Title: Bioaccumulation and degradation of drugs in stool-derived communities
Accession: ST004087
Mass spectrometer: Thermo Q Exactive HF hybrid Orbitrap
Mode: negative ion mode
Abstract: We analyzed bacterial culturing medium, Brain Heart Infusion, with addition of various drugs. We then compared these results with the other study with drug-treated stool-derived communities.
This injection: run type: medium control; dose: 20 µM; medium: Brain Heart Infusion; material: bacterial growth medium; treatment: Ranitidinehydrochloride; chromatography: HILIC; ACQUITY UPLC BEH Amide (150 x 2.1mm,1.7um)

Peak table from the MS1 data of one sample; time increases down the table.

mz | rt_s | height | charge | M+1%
153.066 | 65 | 2.3e5 | - | -
92.995 | 65 | 2.3e5 | - | -
160.841 | 65 | 2.1e5 | - | -
507.153 | 65 | 2.0e5 | - | -
279.018 | 65 | 1.8e5 | - | -
146.027 | 65 | 1.6e5 | - | -
239.024 | 65 | 1.5e5 | - | -
181.098 | 65 | 6.9e5 | - | -
226.085 | 65 | 6.0e5 | - | -
470.172 | 65 | 5.2e5 | - | -
473.166 | 65 | 2.7e5 | - | -
535.187 | 65 | 2.4e5 | - | -
428.167 | 65 | 2.2e5 | - | -
240.017 | 65 | 2.1e5 | - | -
503.216 | 65 | 1.6e5 | - | -
263.062 | 65 | 1.6e5 | - | -
111.007 | 65 | 1.4e5 | - | -
287.161 | 65 | 1.3e5 | - | -
212.104 | 65 | 7.3e5 | - | -
293.076 | 65 | 3.3e5 | - | -
566.283 | 65 | 2.1e5 | - | -
239.015 | 65 | 1.9e5 | - | -
161.026 | 65 | 1.4e5 | - | -
519.159 | 66 | 7.1e5 | 1 | 28
325.013 | 66 | 4.1e5 | - | -
193.995 | 66 | 2.6e5 | - | -
162.838 | 66 | 2.2e5 | - | -
181.071 | 66 | 1.7e5 | - | -
504.160 | 66 | 1.6e5 | - | -
232.932 | 66 | 1.5e5 | - | -
255.135 | 66 | 1.5e5 | - | -
116.997 | 66 | 5.3e5 | - | -
320.099 | 66 | 1.8e5 | - | -
255.026 | 66 | 1.8e5 | - | -
372.214 | 66 | 1.5e5 | - | -
600.271 | 66 | 1.3e5 | - | -
487.188 | 67 | 1.3e6 | 1 | 29
202.108 | 67 | 8.2e5 | 1 | 12
509.169 | 67 | 2.4e5 | - | -
295.052 | 67 | 2.2e5 | - | -
155.082 | 67 | 1.3e5 | - | -
455.215 | 67 | 1.2e6 | 1 | 21
148.062 | 67 | 8.2e5 | - | -
186.077 | 67 | 2.6e5 | - | -
167.082 | 67 | 2.4e5 | - | -
291.008 | 67 | 2.3e5 | - | -
472.188 | 67 | 2.1e5 | - | -
475.182 | 67 | 1.8e5 | - | -
367.112 | 67 | 1.5e5 | - | -
197.012 | 67 | 1.5e5 | - | -
287.032 | 67 | 1.3e5 | - | -
147.029 | 68 | 1.3e6 | - | -
196.072 | 68 | 2.6e5 | - | -
256.119 | 68 | 1.9e5 | - | -
317.136 | 68 | 1.8e5 | - | -
101.024 | 68 | 6.7e5 | - | -
290.034 | 68 | 3.5e5 | - | -
263.081 | 68 | 2.6e5 | - | -
238.049 | 68 | 2.4e5 | - | -
228.100 | 68 | 2.3e5 | - | -
206.013 | 68 | 1.9e5 | - | -
174.077 | 68 | 1.3e6 | 1 | 9
142.050 | 68 | 2.9e5 | - | -
248.078 | 68 | 2.3e5 | - | -
477.197 | 68 | 1.6e5 | - | -
126.055 | 68 | 1.4e5 | - | -
310.141 | 68 | 1.3e5 | - | -
227.169 | 69 | 3.4e5 | - | -
227.094 | 69 | 3.0e5 | - | -
327.029 | 69 | 2.8e5 | - | -
169.061 | 69 | 1.8e5 | - | -
168.066 | 69 | 1.1e6 | 1 | 9
230.067 | 69 | 5.4e5 | - | -
316.065 | 69 | 2.4e5 | - | -
296.125 | 69 | 2.1e5 | - | -
378.161 | 69 | 2.1e5 | - | -
201.051 | 69 | 2.1e5 | - | -
273.146 | 69 | 2.0e5 | - | -
424.150 | 69 | 1.8e5 | - | -
568.299 | 69 | 1.7e5 | - | -
350.149 | 69 | 1.3e5 | - | -
61.987 | 70 | 6.7e5 | - | -
175.061 | 70 | 6.3e5 | - | -
179.038 | 70 | 3.2e5 | - | -
157.011 | 70 | 2.0e5 | - | -
203.997 | 70 | 4.6e5 | - | -
211.072 | 71 | 1.3e6 | - | -
376.165 | 71 | 5.7e5 | 1 | 25
403.184 | 71 | 2.0e5 | - | -
199.072 | 71 | 1.5e5 | - | -
213.124 | 71 | 7.0e5 | - | -
258.092 | 71 | 3.5e5 | - | -
310.097 | 71 | 2.9e5 | - | -
269.115 | 71 | 2.3e5 | - | -
326.111 | 71 | 1.7e5 | - | -
182.093 | 71 | 3.8e5 | - | -
164.035 | 71 | 1.7e5 | - | -
185.056 | 71 | 1.3e5 | - | -
171.946 | 72 | 2.7e5 | - | -
335.092 | 72 | 2.4e5 | - | -
80.916 | 72 | 1.1e6 | - | -
130.050 | 72 | 8.0e5 | - | -
78.918 | 72 | 7.5e5 | - | -
113.007 | 72 | 2.1e5 | - | -
229.083 | 72 | 1.4e5 | - | -
204.041 | 73 | 1.1e6 | 1 | 10
160.051 | 73 | 1.4e5 | - | -
154.098 | 73 | 1.3e5 | - | -
88.039 | 74 | 7.6e5 | - | -
239.077 | 74 | 1.9e5 | - | -
112.964 | 74 | 1.7e5 | - | -
364.152 | 74 | 1.5e5 | - | -
389.147 | 74 | 1.4e5 | - | -
149.045 | 74 | 4.3e5 | - | -
116.996 | 74 | 2.6e5 | - | -
226.119 | 74 | 4.9e5 | - | -
195.051 | 74 | 3.3e5 | - | -
165.074 | 74 | 2.9e5 | - | -
131.034 | 74 | 2.7e5 | - | -
454.181 | 74 | 1.7e5 | - | -
502.231 | 74 | 1.7e5 | - | -
228.971 | 74 | 1.5e5 | - | -
223.072 | 74 | 1.4e5 | - | -
299.115 | 75 | 1.4e6 | 1 | 15
320.125 | 75 | 6.1e5 | 1 | 16
345.121 | 75 | 5.6e5 | 1 | 24
341.191 | 75 | 4.1e5 | - | -
113.024 | 75 | 3.3e5 | - | -
311.044 | 75 | 2.5e5 | - | -
356.044 | 75 | 2.1e5 | - | -
321.070 | 75 | 1.8e5 | - | -
333.083 | 75 | 1.5e5 | - | -
230.970 | 75 | 1.4e5 | - | -
289.002 | 75 | 6.7e5 | 1 | 14
257.114 | 75 | 6.2e5 | 1 | 11
309.046 | 75 | 2.6e5 | - | -
354.046 | 75 | 2.2e5 | - | -
273.109 | 75 | 2.1e5 | - | -
527.227 | 75 | 2.0e5 | - | -
287.004 | 76 | 6.7e5 | - | -
381.039 | 76 | 4.6e5 | - | -
373.173 | 76 | 2.8e5 | - | -
226.986 | 76 | 2.8e5 | - | -
259.055 | 76 | 1.8e5 | - | -
270.073 | 76 | 1.3e5 | - | -
224.988 | 76 | 2.8e5 | - | -
183.113 | 77 | 5.1e5 | - | -
435.189 | 77 | 3.4e5 | 1 | 28
309.028 | 77 | 2.6e5 | - | -
140.985 | 77 | 2.6e5 | - | -
261.109 | 77 | 1.8e5 | - | -
338.136 | 77 | 1.8e5 | - | -
450.189 | 77 | 1.7e5 | - | -
405.178 | 77 | 1.5e5 | - | -
163.006 | 77 | 1.5e5 | - | -
379.041 | 77 | 5.4e5 | 1 | 18
358.162 | 77 | 3.4e5 | 1 | 19
276.120 | 77 | 2.6e5 | - | -
444.181 | 77 | 1.7e5 | - | -
314.172 | 78 | 5.7e5 | 1 | 15
380.146 | 78 | 4.0e5 | 1 | 22
198.038 | 78 | 2.1e5 | - | -
215.067 | 78 | 1.4e5 | - | -
229.976 | 78 | 1.4e5 | - | -
257.024 | 78 | 1.3e5 | - | -
116.071 | 78 | 1.4e6 | - | -
307.030 | 78 | 2.5e5 | - | -
275.981 | 78 | 1.4e5 | - | -
182.045 | 79 | 5.3e5 | - | -
250.739 | 79 | 5.3e5 | - | -
177.040 | 79 | 5.2e5 | - | -
396.096 | 79 | 4.7e5 | 1 | 16
252.737 | 79 | 3.8e5 | - | -
248.741 | 79 | 2.6e5 | - | -
335.110 | 79 | 1.7e5 | - | -
182.824 | 79 | 1.5e5 | - | -
423.116 | 79 | 3.3e5 | - | -
206.789 | 79 | 3.2e5 | - | -
250.057 | 79 | 4.6e5 | - | -
329.014 | 79 | 4.3e5 | 1 | 21
295.030 | 79 | 3.0e5 | - | -
197.093 | 79 | 3.0e5 | - | -
297.028 | 79 | 2.8e5 | - | -
292.691 | 79 | 2.2e5 | - | -
285.708 | 79 | 2.0e5 | - | -
375.605 | 79 | 1.9e5 | - | -
204.051 | 80 | 5.8e5 | - | -
296.687 | 80 | 5.6e5 | - | -
394.098 | 80 | 4.7e5 | - | -
289.012 | 80 | 2.1e5 | - | -
196.061 | 80 | 1.8e5 | - | -
208.786 | 80 | 1.8e5 | - | -
287.013 | 80 | 1.6e5 | - | -
214.974 | 80 | 1.6e5 | - | -
222.765 | 80 | 1.5e5 | - | -
345.719 | 80 | 1.4e5 | - | -
241.758 | 80 | 1.4e5 | - | -
115.920 | 80 | 9.9e5 | - | -
171.041 | 80 | 6.3e5 | - | -
285.976 | 80 | 5.9e5 | - | -
294.689 | 80 | 5.4e5 | - | -
204.791 | 80 | 2.2e5 | - | -
298.685 | 80 | 2.2e5 | - | -
341.016 | 80 | 1.8e5 | - | -
287.705 | 80 | 1.5e5 | - | -
474.246 | 80 | 1.3e5 | - | -
452.086 | 80 | 1.3e5 | - | -
283.978 | 81 | 7.0e5 | - | -
331.655 | 81 | 2.0e5 | - | -
505.167 | 81 | 1.8e5 | - | -
329.658 | 81 | 1.6e5 | - | -
239.004 | 81 | 6.2e5 | - | -
241.002 | 82 | 5.4e5 | - | -
71.013 | 82 | 2.4e5 | - | -
273.071 | 82 | 2.4e5 | - | -
307.012 | 82 | 2.3e5 | - | -
227.038 | 82 | 2.2e5 | - | -
251.023 | 82 | 2.2e5 | - | -
507.165 | 82 | 1.8e5 | - | -
212.977 | 82 | 1.5e5 | - | -
270.017 | 82 | 1.4e5 | - | -
243.099 | 82 | 1.1e6 | 1 | 13
477.199 | 82 | 4.0e5 | 1 | 26
199.108 | 82 | 3.6e5 | - | -
383.146 | 82 | 1.9e5 | - | -
421.173 | 82 | 1.9e5 | - | -
395.146 | 82 | 1.8e5 | - | -
219.077 | 82 | 9.2e5 | - | -
296.097 | 82 | 4.3e5 | - | -
387.189 | 82 | 3.5e5 | - | -
259.102 | 82 | 3.2e5 | - | -
432.162 | 82 | 2.6e5 | - | -
305.014 | 82 | 2.2e5 | - | -
361.162 | 82 | 2.2e5 | - | -
356.147 | 82 | 2.2e5 | - | -
116.920 | 82 | 1.3e5 | - | -
453.200 | 83 | 6.7e5 | 1 | 28
293.136 | 83 | 5.5e5 | - | -
475.184 | 83 | 5.3e5 | 1 | 25
114.019 | 83 | 4.1e5 | - | -
181.098 | 83 | 3.3e5 | - | -
285.065 | 83 | 3.2e5 | - | -
202.018 | 83 | 3.0e5 | - | -
385.173 | 83 | 3.0e5 | - | -
338.109 | 83 | 2.8e5 | - | -
353.024 | 83 | 1.5e5 | - | -
451.184 | 83 | 1.2e6 | 1 | 22
82.953 | 83 | 6.6e5 | - | -
267.109 | 83 | 4.0e5 | - | -
487.184 | 83 | 3.6e5 | 1 | 27
325.013 | 83 | 3.4e5 | - | -
142.050 | 83 | 3.2e5 | - | -
430.147 | 83 | 2.9e5 | - | -
489.199 | 83 | 2.6e5 | - | -
332.020 | 83 | 2.6e5 | - | -
316.151 | 83 | 2.4e5 | - | -
511.183 | 83 | 2.4e5 | - | -
226.085 | 83 | 2.4e5 | - | -
262.092 | 84 | 8.7e5 | 1 | 10
293.076 | 84 | 2.5e5 | - | -
165.066 | 84 | 2.0e5 | - | -
358.199 | 84 | 1.9e5 | - | -
61.987 | 84 | 6.9e5 | - | -
159.046 | 84 | 5.5e5 | - | -
182.996 | 84 | 5.4e5 | - | -
167.001 | 84 | 4.2e5 | - | -
261.065 | 84 | 3.7e5 | - | -
262.039 | 84 | 3.2e5 | - | -
359.146 | 84 | 3.0e5 | - | -
384.178 | 84 | 2.0e5 | - | -
275.095 | 84 | 2.0e5 | - | -
287.994 | 84 | 1.6e5 | - | -
314.115 | 84 | 1.1e6 | 1 | 31
382.162 | 84 | 6.3e5 | 1 | 26
222.974 | 84 | 5.3e5 | - | -
133.045 | 84 | 5.1e5 | - | -
156.103 | 84 | 4.8e5 | - | -
240.028 | 84 | 3.2e5 | - | -
406.162 | 84 | 2.7e5 | - | -
388.188 | 84 | 2.7e5 | - | -
156.058 | 84 | 2.2e5 | - | -
158.070 | 84 | 1.8e5 | - | -
361.125 | 84 | 1.6e5 | - | -
313.141 | 85 | 3.1e5 | - | -
436.184 | 85 | 2.8e5 | - | -
290.125 | 85 | 2.4e5 | - | -
391.136 | 85 | 1.7e5 | - | -
306.120 | 85 | 1.6e5 | - | -
224.055 | 85 | 1.5e5 | - | -
336.130 | 85 | 1.4e5 | - | -
293.055 | 85 | 1.3e5 | - | -
257.078 | 85 | 2.5e5 | - | -
133.040 | 85 | 1.8e5 | - | -
248.078 | 85 | 1.5e5 | - | -
289.039 | 85 | 1.5e5 | - | -
270.098 | 86 | 3.4e5 | - | -
213.088 | 86 | 1.8e5 | - | -
157.061 | 86 | 1.7e5 | - | -
198.077 | 86 | 1.6e5 | - | -
418.162 | 86 | 1.4e5 | - | -
438.200 | 86 | 1.4e5 | - | -
68.995 | 86 | 9.0e5 | - | -
411.225 | 86 | 6.9e5 | 1 | 22
216.051 | 86 | 2.5e5 | - | -
303.083 | 86 | 2.5e5 | - | -
246.065 | 86 | 2.4e5 | - | -
215.973 | 86 | 2.3e5 | - | -
96.008 | 86 | 2.1e5 | - | -
182.057 | 86 | 2.1e5 | - | -
301.997 | 86 | 1.6e5 | - | -
133.022 | 87 | 1.1e6 | - | -
125.046 | 87 | 9.9e5 | - | -
100.933 | 87 | 8.8e5 | - | -
113.035 | 87 | 6.4e5 | - | -
367.162 | 87 | 4.0e5 | - | -
199.061 | 87 | 2.7e5 | - | -
232.975 | 87 | 2.5e5 | - | -
203.082 | 87 | 2.2e5 | - | -
274.130 | 87 | 1.6e5 | - | -
201.038 | 87 | 1.4e5 | - | -
144.923 | 87 | 5.7e5 | - | -
201.088 | 87 | 4.9e5 | - | -
126.066 | 87 | 1.5e5 | - | -
189.040 | 87 | 1.4e5 | - | -
246.088 | 87 | 4.8e5 | 1 | 16
298.105 | 87 | 1.9e5 | - | -
408.145 | 87 | 1.3e5 | - | -
211.091 | 88 | 6.2e5 | - | -
369.130 | 88 | 2.8e5 | - | -
158.050 | 88 | 1.5e5 | - | -
263.071 | 88 | 1.3e6 | - | -
133.079 | 88 | 1.1e6 | - | -
257.097 | 88 | 1.9e5 | - | -
339.123 | 88 | 1.7e5 | - | -
325.185 | 88 | 1.3e5 | - | -
346.115 | 89 | 5.0e5 | 1 | 14
398.194 | 89 | 1.8e5 | - | -
259.094 | 89 | 1.7e5 | - | -
275.079 | 89 | 1.4e5 | - | -
248.033 | 89 | 6.0e5 | 1 | 13
133.020 | 89 | 5.7e5 | - | -
152.035 | 89 | 2.7e5 | - | -
300.073 | 89 | 2.4e5 | - | -
256.838 | 89 | 1.8e5 | - | -
316.107 | 90 | 3.7e5 | - | -
247.044 | 90 | 2.5e5 | - | -
133.058 | 90 | 2.2e5 | - | -
196.072 | 90 | 5.4e5 | - | -
454.183 | 90 | 4.9e5 | 1 | 20
258.062 | 90 | 4.5e5 | - | -
310.120 | 90 | 4.4e5 | - | -
248.023 | 90 | 4.1e5 | - | -
326.050 | 90 | 4.1e5 | - | -
183.041 | 90 | 1.7e5 | - | -
179.034 | 90 | 1.6e5 | - | -
321.018 | 90 | 1.3e5 | - | -
333.083 | 90 | 2.6e5 | - | -
137.035 | 90 | 1.4e5 | - | -
176.082 | 91 | 2.8e5 | - | -
218.026 | 91 | 1.9e5 | - | -
430.220 | 91 | 1.4e5 | - | -
362.092 | 91 | 1.4e5 | - | -
270.066 | 92 | 4.3e5 | - | -
200.056 | 92 | 3.7e5 | - | -
376.181 | 92 | 2.4e5 | - | -
264.088 | 92 | 1.8e5 | - | -
230.050 | 92 | 1.5e5 | - | -
296.042 | 92 | 1.5e5 | - | -
229.058 | 92 | 1.4e5 | - | -
189.033 | 92 | 9.7e5 | 1 | 8
229.037 | 92 | 1.7e5 | - | -
155.046 | 92 | 1.6e5 | - | -
305.216 | 92 | 1.3e5 | - | -
291.200 | 92 | 2.1e5 | - | -
245.045 | 92 | 1.8e5 | - | -
424.176 | 93 | 8.2e5 | 1 | 20
277.184 | 93 | 2.3e5 | - | -
224.104 | 93 | 2.1e5 | - | -
215.103 | 93 | 8.1e5 | - | -
184.043 | 93 | 2.6e5 | - | -
232.939 | 93 | 1.7e5 | - | -
68.995 | 94 | 1.3e6 | - | -
172.061 | 94 | 1.2e6 | 1 | 8
128.071 | 94 | 4.1e5 | - | -
214.108 | 94 | 3.1e5 | - | -
470.160 | 94 | 2.7e5 | - | -
357.079 | 94 | 1.8e5 | - | -
500.225 | 94 | 1.8e5 | - | -
431.161 | 94 | 1.4e5 | - | -
302.092 | 94 | 5.1e5 | - | -
209.066 | 94 | 1.4e5 | - | -
348.076 | 94 | 1.4e5 | - | -
233.028 | 95 | 3.7e5 | - | -
159.007 | 95 | 2.5e5 | - | -
252.948 | 95 | 2.2e5 | - | -
183.077 | 95 | 1.7e5 | - | -
239.077 | 95 | 7.5e5 | - | -
129.019 | 95 | 7.2e5 | - | -
236.056 | 95 | 6.0e5 | - | -
241.047 | 95 | 4.7e5 | - | -
